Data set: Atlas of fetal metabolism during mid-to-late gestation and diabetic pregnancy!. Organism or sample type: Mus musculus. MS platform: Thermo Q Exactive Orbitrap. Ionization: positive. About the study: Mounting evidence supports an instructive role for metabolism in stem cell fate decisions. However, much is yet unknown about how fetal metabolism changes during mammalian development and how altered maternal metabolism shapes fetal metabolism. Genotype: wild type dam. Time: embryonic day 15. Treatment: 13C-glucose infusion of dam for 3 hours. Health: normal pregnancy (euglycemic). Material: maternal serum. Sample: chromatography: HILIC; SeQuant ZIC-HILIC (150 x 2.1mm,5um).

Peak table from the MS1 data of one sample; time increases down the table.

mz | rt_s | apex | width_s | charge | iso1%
268.2544 | 262 | 2.6e4 | 22 | - | -
132.0867 | 266 | 3.1e5 | 16 | - | -
132.1057 | 266 | 2.2e5 | 47 | - | -
117.1386 | 266 | 2.1e5 | 22 | - | -
227.1243 | 266 | 2.0e5 | 19 | - | -
341.1552 | 266 | 2.0e5 | 25 | - | -
364.1347 | 266 | 1.9e5 | 31 | 1 | 14
295.0650 | 266 | 1.7e5 | 25 | - | -
132.1083 | 266 | 1.3e5 | 47 | - | -
144.1465 | 266 | 1.2e5 | 37 | - | -
231.0732 | 266 | 1.1e5 | 37 | - | -
144.0844 | 266 | 8.5e4 | 22 | - | -
342.3099 | 266 | 6.8e4 | 35 | - | -
514.3100 | 266 | 5.5e4 | 56 | - | -
420.1781 | 266 | 4.4e4 | 22 | - | -
251.1071 | 266 | 3.0e4 | 28 | - | -
86.1054 | 266 | 2.4e4 | 28 | - | -
269.1232 | 266 | 2.4e4 | 37 | - | -
205.2025 | 266 | 2.2e4 | 22 | - | -
250.0790 | 266 | 1.9e4 | 22 | - | -
175.0011 | 269 | 2.1e5 | 31 | - | -
121.0861 | 269 | 1.4e5 | 22 | - | -
205.1201 | 269 | 8.0e4 | 28 | - | -
85.0280 | 269 | 7.2e4 | 16 | - | -
455.1864 | 269 | 5.1e4 | 28 | - | -
254.1103 | 269 | 4.0e4 | 28 | - | -
110.0714 | 269 | 3.9e4 | 25 | - | -
430.1530 | 269 | 3.7e4 | 22 | - | -
120.0766 | 269 | 3.2e4 | 59 | - | -
343.3134 | 269 | 2.6e4 | 22 | - | -
508.1300 | 269 | 2.4e4 | 16 | - | -
444.2358 | 269 | 2.3e4 | 19 | - | -
204.0438 | 272 | 2.1e5 | 25 | - | -
122.0689 | 272 | 1.8e5 | 35 | - | -
102.0663 | 272 | 1.6e5 | 31 | 1 | 10
132.0820 | 272 | 1.2e5 | 28 | - | -
204.1622 | 272 | 6.9e4 | 31 | - | -
204.1095 | 272 | 6.7e4 | 38 | - | -
321.0405 | 272 | 5.6e4 | 44 | - | -
241.0785 | 272 | 5.4e4 | 31 | - | -
222.1068 | 272 | 5.3e4 | 38 | - | -
204.1008 | 272 | 4.7e4 | 38 | - | -
145.0491 | 272 | 4.1e4 | 56 | - | -
439.1835 | 272 | 2.4e4 | 25 | - | -
204.1983 | 275 | 2.2e5 | 35 | - | -
204.0893 | 275 | 2.1e5 | 41 | 1 | 12
231.1443 | 275 | 1.9e5 | 19 | - | -
127.1228 | 275 | 1.6e5 | 22 | - | -
121.1068 | 275 | 1.5e5 | 31 | - | -
121.0568 | 275 | 1.2e5 | 35 | - | -
204.1304 | 275 | 1.2e5 | 44 | - | -
152.0701 | 275 | 4.5e4 | 44 | - | -
210.0785 | 275 | 4.3e4 | 44 | - | -
133.0639 | 275 | 3.7e4 | 47 | - | -
350.1906 | 275 | 3.1e4 | 19 | - | -
219.0966 | 278 | 8.2e4 | 41 | - | -
201.1954 | 278 | 6.0e4 | 25 | - | -
413.1396 | 278 | 5.7e4 | 37 | - | -
221.1033 | 278 | 4.1e4 | 22 | - | -
220.0999 | 278 | 2.6e4 | 25 | - | -
86.1178 | 278 | 2.3e4 | 25 | - | -
84.0810 | 278 | 2.1e4 | 28 | - | -
118.0807 | 282 | 3.6e5 | 34 | - | -
132.1432 | 282 | 3.0e5 | 25 | - | -
204.0472 | 282 | 1.4e5 | 13 | - | -
193.0941 | 282 | 1.1e5 | 68 | - | -
133.1330 | 282 | 7.4e4 | 16 | - | -
262.1275 | 282 | 4.8e4 | 40 | - | -
445.1627 | 282 | 4.7e4 | 35 | - | -
319.0532 | 282 | 3.6e4 | 19 | - | -
190.0817 | 282 | 3.6e4 | 40 | - | -
286.1580 | 282 | 3.4e4 | 34 | - | -
321.2005 | 282 | 3.2e4 | 25 | - | -
235.1643 | 285 | 3.2e5 | 22 | - | -
132.1195 | 285 | 2.9e5 | 22 | - | -
130.0495 | 285 | 1.6e5 | 46 | - | -
321.1836 | 285 | 1.6e5 | 22 | - | -
322.1870 | 285 | 1.4e5 | 25 | - | -
204.1570 | 285 | 1.1e5 | 22 | - | -
87.1001 | 285 | 7.9e4 | 28 | - | -
193.1540 | 285 | 7.7e4 | 22 | - | -
172.0396 | 285 | 6.7e4 | 12 | - | -
323.1902 | 285 | 6.4e4 | 28 | - | -
176.1388 | 285 | 6.0e4 | 31 | - | -
132.0564 | 285 | 5.6e4 | 37 | - | -
399.0174 | 285 | 5.5e4 | 41 | - | -
400.1810 | 285 | 4.8e4 | 31 | - | -
288.1903 | 285 | 3.5e4 | 25 | - | -
107.9668 | 285 | 3.1e4 | 12 | - | -
86.0879 | 285 | 2.5e4 | 31 | - | -
118.1034 | 288 | 3.7e5 | 28 | 1 | 17
190.0897 | 288 | 3.6e5 | 40 | - | -
118.0767 | 288 | 3.1e5 | 12 | - | -
150.1076 | 288 | 2.4e5 | 34 | - | -
269.0869 | 288 | 2.3e5 | 34 | 1 | 18
150.0107 | 288 | 1.7e5 | 13 | - | -
280.1379 | 288 | 1.7e5 | 40 | - | -
150.0523 | 288 | 1.2e5 | 34 | - | -
340.1433 | 288 | 8.8e4 | 25 | - | -
193.1000 | 288 | 7.9e4 | 37 | - | -
151.0549 | 288 | 7.6e4 | 31 | - | -
172.0597 | 288 | 7.4e4 | 43 | - | -
164.0912 | 288 | 6.9e4 | 68 | - | -
227.0419 | 288 | 6.9e4 | 19 | - | -
119.1031 | 288 | 6.7e4 | 37 | - | -
155.0445 | 288 | 6.4e4 | 40 | - | -
150.0441 | 288 | 5.1e4 | 28 | - | -
204.1420 | 288 | 4.6e4 | 50 | - | -
209.0679 | 288 | 4.5e4 | 62 | - | -
102.0551 | 288 | 4.4e4 | 37 | - | -
418.1369 | 288 | 3.7e4 | 21 | - | -
318.1898 | 288 | 3.0e4 | 34 | - | -
347.1059 | 288 | 2.8e4 | 16 | - | -
215.0816 | 288 | 2.7e4 | 19 | - | -
118.0681 | 291 | 3.7e5 | 16 | - | -
118.0918 | 291 | 3.5e5 | 31 | 1 | 10
104.0529 | 291 | 3.3e5 | 31 | - | -
118.1046 | 291 | 3.2e5 | 21 | - | -
338.1364 | 291 | 2.6e5 | 25 | - | -
361.1444 | 291 | 2.1e5 | 40 | 1 | 15
192.0964 | 291 | 1.7e5 | 40 | - | -
213.0748 | 291 | 1.6e5 | 22 | - | -
151.0574 | 291 | 1.6e5 | 28 | - | -
291.0688 | 291 | 1.2e5 | 22 | - | -
339.1399 | 291 | 1.0e5 | 25 | - | -
132.1244 | 291 | 7.8e4 | 35 | - | -
388.1884 | 291 | 7.3e4 | 37 | - | -
174.1232 | 291 | 5.0e4 | 28 | - | -
184.0633 | 291 | 4.9e4 | 31 | - | -
214.0781 | 291 | 4.7e4 | 22 | - | -
293.1525 | 291 | 4.2e4 | 15 | - | -
316.1743 | 291 | 3.9e4 | 28 | - | -
307.0425 | 291 | 3.8e4 | 22 | - | -
194.0217 | 291 | 3.4e4 | 13 | - | -
237.1953 | 291 | 3.3e4 | 108 | - | -
174.0667 | 291 | 2.9e4 | 25 | - | -
214.1258 | 291 | 2.5e4 | 16 | - | -
118.0783 | 294 | 3.1e5 | 18 | - | -
243.0521 | 294 | 2.9e5 | 15 | - | -
150.0085 | 294 | 2.5e5 | 22 | - | -
132.0974 | 294 | 1.2e5 | 16 | - | -
119.0923 | 294 | 1.0e5 | 43 | - | -
150.0828 | 294 | 7.8e4 | 25 | - | -
150.0466 | 294 | 6.9e4 | 15 | - | -
74.0234 | 294 | 2.8e4 | 37 | - | -
161.0915 | 294 | 2.8e4 | 62 | - | -
118.0954 | 297 | 2.9e5 | 22 | - | -
150.0770 | 297 | 2.5e5 | 28 | - | -
393.1752 | 297 | 2.2e5 | 19 | 1 | 33
150.0393 | 297 | 1.4e5 | 33 | - | -
205.0633 | 297 | 1.1e5 | 22 | - | -
395.1820 | 297 | 8.3e4 | 19 | - | -
354.1466 | 297 | 7.3e4 | 22 | - | -
132.1129 | 297 | 6.7e4 | 56 | - | -
375.2010 | 297 | 6.4e4 | 19 | - | -
249.0600 | 297 | 5.2e4 | 15 | - | -
188.0009 | 297 | 5.1e4 | 12 | - | -
188.0972 | 297 | 5.1e4 | 30 | - | -
101.0711 | 297 | 3.5e4 | 177 | - | -
676.2054 | 297 | 3.4e4 | 43 | - | -
251.1956 | 297 | 3.3e4 | 15 | - | -
98.0965 | 297 | 2.3e4 | 21 | - | -
189.0670 | 297 | 2.0e4 | 12 | - | -
118.0536 | 300 | 2.9e5 | 12 | - | -
144.0803 | 300 | 2.3e5 | 28 | - | -
159.0911 | 300 | 1.3e5 | 33 | - | -
473.1761 | 300 | 1.3e5 | 22 | 1 | 38
170.0595 | 300 | 1.0e5 | 25 | - | -
119.0159 | 300 | 9.8e4 | 25 | - | -
169.0577 | 300 | 9.1e4 | 16 | - | -
173.1279 | 300 | 8.1e4 | 31 | - | -
136.0422 | 300 | 7.8e4 | 28 | - | -
206.0939 | 300 | 6.8e4 | 31 | - | -
134.0996 | 300 | 5.6e4 | 37 | - | -
443.2269 | 300 | 4.9e4 | 15 | - | -
308.1591 | 300 | 4.6e4 | 16 | - | -
422.2016 | 300 | 3.9e4 | 12 | - | -
208.1899 | 300 | 2.1e4 | 40 | - | -
278.1698 | 303 | 1.6e5 | 21 | - | -
205.0180 | 303 | 1.3e5 | 33 | - | -
296.1258 | 303 | 9.8e4 | 21 | - | -
351.1648 | 303 | 9.3e4 | 18 | - | -
119.0930 | 303 | 5.7e4 | 58 | - | -
188.0025 | 303 | 5.2e4 | 15 | - | -
204.2016 | 303 | 4.2e4 | 24 | - | -
130.0644 | 303 | 3.8e4 | 27 | - | -
182.0806 | 303 | 3.6e4 | 31 | - | -
349.2067 | 303 | 3.0e4 | 22 | - | -
336.1910 | 303 | 2.9e4 | 34 | - | -
329.0034 | 303 | 2.9e4 | 30 | - | -
379.1595 | 303 | 2.3e4 | 12 | - | -
129.0656 | 306 | 3.2e5 | 33 | - | -
204.1325 | 306 | 2.4e5 | 15 | 1 | 16
218.1127 | 306 | 1.8e5 | 34 | - | -
213.1225 | 306 | 1.4e5 | 83 | - | -
199.0628 | 306 | 7.4e4 | 33 | - | -
219.1161 | 306 | 6.2e4 | 30 | - | -
205.1761 | 306 | 6.2e4 | 33 | - | -
426.1847 | 306 | 6.1e4 | 21 | - | -
212.0822 | 306 | 4.6e4 | 43 | - | -
257.1484 | 306 | 4.3e4 | 67 | - | -
208.0596 | 306 | 4.0e4 | 33 | - | -
245.1599 | 306 | 3.9e4 | 37 | - | -
188.1395 | 306 | 3.5e4 | 33 | - | -
250.1387 | 306 | 3.5e4 | 24 | - | -
74.0605 | 306 | 2.6e4 | 193 | - | -
207.1232 | 306 | 2.6e4 | 15 | - | -
157.0602 | 309 | 2.9e5 | 27 | - | -
148.0599 | 309 | 1.9e5 | 34 | - | -
184.0710 | 309 | 1.4e5 | 30 | - | -
118.0653 | 309 | 1.2e5 | 30 | - | -
132.0652 | 309 | 1.1e5 | 27 | - | -
353.1903 | 309 | 9.4e4 | 24 | - | -
483.1173 | 309 | 7.0e4 | 24 | - | -
509.1140 | 309 | 6.6e4 | 18 | - | -
205.0812 | 309 | 5.7e4 | 46 | - | -
134.1013 | 309 | 5.6e4 | 18 | - | -
301.0100 | 309 | 5.6e4 | 52 | - | -
371.1462 | 309 | 5.1e4 | 24 | - | -
454.0744 | 309 | 4.6e4 | 12 | - | -
134.1587 | 309 | 4.2e4 | 34 | - | -
138.0377 | 309 | 3.3e4 | 21 | - | -
450.0936 | 309 | 3.1e4 | 40 | - | -
257.1120 | 309 | 2.8e4 | 21 | - | -
111.0552 | 309 | 2.6e4 | 15 | - | -
138.0981 | 309 | 2.2e4 | 18 | - | -
261.1434 | 312 | 2.4e5 | 40 | - | -
239.0071 | 312 | 1.8e5 | 37 | - | -
410.1222 | 312 | 1.1e5 | 18 | - | -
613.1704 | 312 | 1.1e5 | 21 | 1 | 29
201.1285 | 312 | 8.7e4 | 30 | - | -
159.0759 | 312 | 8.5e4 | 36 | - | -
428.0789 | 312 | 7.2e4 | 18 | - | -
532.1894 | 312 | 6.7e4 | 15 | - | -
558.1319 | 312 | 5.4e4 | 15 | - | -
543.2325 | 312 | 5.0e4 | 18 | - | -
205.0202 | 312 | 5.0e4 | 27 | - | -
82.9890 | 312 | 4.2e4 | 27 | - | -
101.0598 | 312 | 4.2e4 | 37 | - | -
408.0855 | 312 | 3.4e4 | 18 | - | -
642.1497 | 312 | 3.2e4 | 18 | - | -
244.1169 | 312 | 3.0e4 | 58 | - | -
182.0476 | 312 | 3.0e4 | 18 | - | -
232.1171 | 312 | 2.9e4 | 34 | - | -
275.1225 | 312 | 2.8e4 | 37 | - | -
146.9799 | 312 | 2.6e4 | 89 | - | -
325.1592 | 312 | 2.5e4 | 34 | - | -
366.1297 | 312 | 2.5e4 | 12 | - | -
434.1201 | 315 | 3.5e5 | 45 | 1 | 18
261.0835 | 315 | 3.3e5 | 21 | 1 | 13
204.1331 | 315 | 3.2e5 | 15 | - | -
279.0284 | 315 | 1.4e5 | 27 | - | -
371.1562 | 315 | 1.3e5 | 34 | - | -
295.1276 | 315 | 1.1e5 | 33 | - | -
455.1785 | 315 | 9.5e4 | 37 | - | -
409.0810 | 315 | 9.0e4 | 24 | - | -
119.0701 | 315 | 8.5e4 | 24 | - | -
152.0468 | 315 | 8.1e4 | 285 | - | -
540.1757 | 315 | 7.8e4 | 18 | - | -
347.1198 | 315 | 7.4e4 | 15 | - | -
501.0544 | 315 | 6.7e4 | 27 | - | -
509.0400 | 315 | 5.5e4 | 33 | - | -
232.0935 | 315 | 5.1e4 | 12 | - | -
447.0365 | 315 | 3.8e4 | 18 | - | -
605.1840 | 315 | 3.7e4 | 12 | - | -
322.0513 | 315 | 3.6e4 | 18 | - | -
382.0911 | 315 | 3.6e4 | 15 | - | -
654.3289 | 315 | 3.5e4 | 67 | - | -
630.1102 | 315 | 2.9e4 | 21 | - | -
124.0966 | 315 | 2.9e4 | 101 | - | -
342.2006 | 315 | 2.1e4 | 30 | - | -
72.0811 | 318 | 3.7e5 | 12 | - | -
348.1402 | 318 | 2.7e5 | 21 | 1 | 11
431.0630 | 318 | 1.8e5 | 27 | - | -
623.1216 | 318 | 1.5e5 | 24 | - | -
147.1123 | 318 | 1.5e5 | 40 | - | -
201.0208 | 318 | 1.3e5 | 30 | - | -
631.1074 | 318 | 1.2e5 | 27 | - | -
201.0862 | 318 | 9.4e4 | 43 | - | -
439.0511 | 318 | 8.9e4 | 24 | - | -
201.0419 | 318 | 8.0e4 | 24 | - | -
146.0266 | 318 | 7.0e4 | 116 | - | -
104.0595 | 318 | 6.1e4 | 33 | - | -
104.0426 | 318 | 5.9e4 | 12 | - | -
201.1241 | 318 | 5.4e4 | 27 | - | -
304.1741 | 318 | 5.4e4 | 30 | - | -
165.0305 | 318 | 4.3e4 | 27 | - | -
412.1379 | 318 | 4.2e4 | 24 | - | -
512.1634 | 318 | 3.9e4 | 21 | - | -
461.1874 | 318 | 3.9e4 | 21 | - | -
466.1178 | 318 | 3.8e4 | 21 | - | -
634.1637 | 318 | 3.7e4 | 27 | - | -
661.0765 | 318 | 3.5e4 | 30 | - | -
483.0437 | 318 | 3.5e4 | 21 | - | -
178.1067 | 318 | 3.2e4 | 24 | - | -
104.0742 | 318 | 3.2e4 | 18 | - | -
461.0327 | 318 | 3.1e4 | 27 | - | -
816.2172 | 318 | 2.8e4 | 27 | - | -
174.0755 | 318 | 2.7e4 | 30 | - | -
512.1443 | 318 | 2.4e4 | 12 | - | -
512.0970 | 318 | 2.3e4 | 18 | - | -
645.1034 | 321 | 1.7e5 | 34 | 1 | 16
306.1645 | 321 | 1.2e5 | 18 | - | -
526.1598 | 321 | 9.9e4 | 18 | - | -
170.1147 | 321 | 9.9e4 | 33 | - | -
170.0327 | 321 | 9.4e4 | 12 | - | -
194.0476 | 321 | 9.1e4 | 33 | - | -
487.1763 | 321 | 9.1e4 | 27 | - | -
201.0187 | 321 | 7.7e4 | 30 | - | -
653.0891 | 321 | 6.1e4 | 30 | - | -
527.0505 | 321 | 5.1e4 | 40 | - | -
262.1468 | 321 | 4.6e4 | 33 | - | -
430.0666 | 321 | 4.3e4 | 24 | - | -
308.1712 | 321 | 3.0e4 | 12 | - | -
359.1830 | 321 | 3.0e4 | 18 | - | -
324.1210 | 321 | 2.6e4 | 30 | - | -
154.0493 | 321 | 2.5e4 | 21 | - | -
322.1594 | 321 | 2.5e4 | 15 | - | -
266.1224 | 321 | 2.4e4 | 18 | - | -
282.1184 | 324 | 1.9e5 | 28 | - | -
118.0504 | 324 | 1.6e5 | 24 | - | -
396.1068 | 324 | 1.6e5 | 24 | - | -
264.1540 | 324 | 1.1e5 | 21 | - | -
185.1643 | 324 | 7.9e4 | 28 | - | -
170.0840 | 324 | 7.7e4 | 18 | - | -
518.1742 | 324 | 7.5e4 | 21 | - | -
104.0820 | 324 | 6.2e4 | 30 | - | -
278.1223 | 324 | 5.7e4 | 18 | - | -
529.2171 | 324 | 5.6e4 | 18 | - | -
104.0587 | 324 | 5.4e4 | 31 | - | -
282.1534 | 324 | 5.0e4 | 16 | - | -
130.1587 | 324 | 4.6e4 | 42 | - | -
500.2944 | 324 | 3.8e4 | 18 | - | -
198.1230 | 324 | 3.4e4 | 39 | - | -
667.0843 | 324 | 3.3e4 | 31 | - | -
320.1691 | 324 | 2.7e4 | 30 | - | -
587.0166 | 324 | 2.6e4 | 39 | - | -
197.0574 | 324 | 2.5e4 | 22 | - | -
212.0516 | 324 | 1.6e4 | 21 | - | -
292.1490 | 327 | 2.9e5 | 18 | 1 | 25
204.0860 | 327 | 2.2e5 | 43 | - | -
339.1746 | 327 | 1.8e5 | 22 | 1 | 14
158.0442 | 327 | 1.5e5 | 24 | 1 | 18
422.1031 | 327 | 1.4e5 | 22 | - | -
445.0591 | 327 | 1.4e5 | 43 | - | -
171.0891 | 327 | 1.3e5 | 43 | - | -
212.1769 | 327 | 9.6e4 | 27 | - | -
182.1016 | 327 | 8.8e4 | 28 | - | -
186.0755 | 327 | 5.5e4 | 40 | - | -
259.0526 | 327 | 5.4e4 | 28 | - | -
104.0987 | 327 | 4.9e4 | 21 | - | -
217.1538 | 327 | 4.6e4 | 31 | - | -
616.1736 | 327 | 4.2e4 | 73 | - | -
351.1745 | 327 | 4.2e4 | 19 | - | -
318.0670 | 327 | 4.1e4 | 18 | - | -
195.0873 | 327 | 3.6e4 | 58 | - | -
318.2820 | 327 | 3.5e4 | 15 | - | -
276.1542 | 327 | 3.3e4 | 16 | - | -
318.1493 | 327 | 3.2e4 | 15 | - | -
278.1333 | 327 | 3.0e4 | 18 | - | -
119.1239 | 327 | 2.9e4 | 19 | - | -
228.1950 | 327 | 2.8e4 | 43 | - | -
368.2162 | 327 | 2.3e4 | 12 | - | -
222.0964 | 330 | 2.9e5 | 40 | 1 | 13
118.0825 | 330 | 2.7e5 | 24 | - | -
164.0733 | 330 | 2.0e5 | 22 | - | -
127.0499 | 330 | 1.9e5 | 25 | - | -
356.2163 | 330 | 1.8e5 | 24 | 1 | 21
118.1039 | 330 | 1.4e5 | 22 | - | -
170.0674 | 330 | 1.2e5 | 36 | - | -
304.1490 | 330 | 7.7e4 | 22 | - | -
245.0758 | 330 | 6.1e4 | 25 | - | -
212.0095 | 330 | 5.7e4 | 18 | - | -
272.0880 | 330 | 4.9e4 | 15 | - | -
249.1071 | 330 | 4.5e4 | 19 | - | -
188.0910 | 330 | 4.3e4 | 52 | - | -
238.0735 | 330 | 3.8e4 | 22 | - | -
197.0527 | 330 | 3.6e4 | 25 | - | -
552.1554 | 330 | 2.8e4 | 15 | - | -
605.0271 | 330 | 2.6e4 | 16 | - | -
145.0967 | 330 | 2.4e4 | 22 | - | -
203.1019 | 330 | 2.2e4 | 25 | - | -
193.1331 | 330 | 2.1e4 | 21 | - | -
196.0795 | 330 | 2.0e4 | 28 | - | -
194.1017 | 333 | 1.3e5 | 21 | - | -
212.1263 | 333 | 1.3e5 | 43 | - | -
212.0837 | 333 | 9.7e4 | 58 | - | -
352.1694 | 333 | 8.5e4 | 12 | - | -
147.0469 | 333 | 7.3e4 | 19 | - | -
84.0811 | 333 | 7.0e4 | 19 | - | -
212.0858 | 333 | 6.7e4 | 22 | - | -
155.0097 | 333 | 6.7e4 | 21 | - | -
187.1071 | 333 | 6.1e4 | 24 | - | -
212.1027 | 333 | 5.9e4 | 89 | - | -
130.1018 | 333 | 5.7e4 | 19 | - | -
235.0915 | 333 | 5.0e4 | 15 | - | -
500.0799 | 333 | 4.7e4 | 22 | - | -
656.1457 | 333 | 4.6e4 | 40 | - | -
130.0469 | 333 | 4.5e4 | 19 | - | -
162.0215 | 333 | 4.5e4 | 65 | - | -
